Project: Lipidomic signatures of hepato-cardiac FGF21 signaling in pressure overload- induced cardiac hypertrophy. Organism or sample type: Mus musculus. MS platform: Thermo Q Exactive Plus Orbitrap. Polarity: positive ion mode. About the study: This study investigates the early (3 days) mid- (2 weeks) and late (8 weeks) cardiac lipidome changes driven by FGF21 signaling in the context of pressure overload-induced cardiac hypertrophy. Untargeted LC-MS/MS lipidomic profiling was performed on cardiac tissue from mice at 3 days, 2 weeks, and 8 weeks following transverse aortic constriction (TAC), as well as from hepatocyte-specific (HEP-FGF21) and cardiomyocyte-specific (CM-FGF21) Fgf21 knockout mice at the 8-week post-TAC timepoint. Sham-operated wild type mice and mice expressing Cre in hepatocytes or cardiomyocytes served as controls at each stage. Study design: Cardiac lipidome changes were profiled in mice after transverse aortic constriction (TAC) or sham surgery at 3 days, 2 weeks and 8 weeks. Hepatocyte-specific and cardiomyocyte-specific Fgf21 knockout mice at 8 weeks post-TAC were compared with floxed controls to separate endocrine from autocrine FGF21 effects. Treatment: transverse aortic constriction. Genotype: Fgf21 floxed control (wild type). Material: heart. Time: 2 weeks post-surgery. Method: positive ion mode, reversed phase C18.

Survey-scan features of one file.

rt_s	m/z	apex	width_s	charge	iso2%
691	634.540	8.1e5	10	1	8
691	852.569	9.5e4	8	-	-
691	865.650	8.3e5	13	1	7
691	786.584	3.2e5	4	-	-
691	785.636	1.1e5	4	-	-
691	542.884	1.1e5	13	-	-
692	820.583	8.3e5	13	1	14
692	895.576	9.3e4	10	-	-
694	798.088	1.6e5	8	-	-
694	1490.150	1.5e5	15	-	-
694	878.585	1.2e5	16	1	-
694	865.629	1.0e5	8	-	-
694	1191.391	6.9e4	6	2	-
696	195.122	1.6e5	8	-	-
696	768.577	1.5e5	7	1	-
698	758.606	2.9e5	16	-	-
698	1491.152	1.2e5	11	1	-
698	922.729	7.8e4	9	-	-
698	162.127	7.7e4	188	-	-
699	833.650	8.9e5	15	1	16
699	812.601	4.3e5	9	-	-
699	750.541	3.8e5	13	1	-
699	1222.905	1.2e5	7	-	-
699	1216.429	1.0e5	14	-	-
699	818.075	6.9e4	5	-	-
700	742.612	3.2e5	17	1	-
701	1456.106	1.8e5	9	1	48
701	876.648	1.4e5	14	-	-
701	587.539	1.3e5	12	-	-
701	834.635	1.1e5	18	-	-
701	780.554	8.9e4	16	-	-
701	643.529	8.6e4	11	-	-
701	828.598	7.8e4	6	-	-
701	764.524	7.3e4	22	-	-
702	850.630	1.6e6	13	1	17
702	914.662	3.0e5	13	1	-
702	195.122	1.7e5	9	-	-
702	572.399	1.3e5	13	3	-
702	478.292	1.1e5	12	-	-
702	815.661	9.7e4	11	-	-
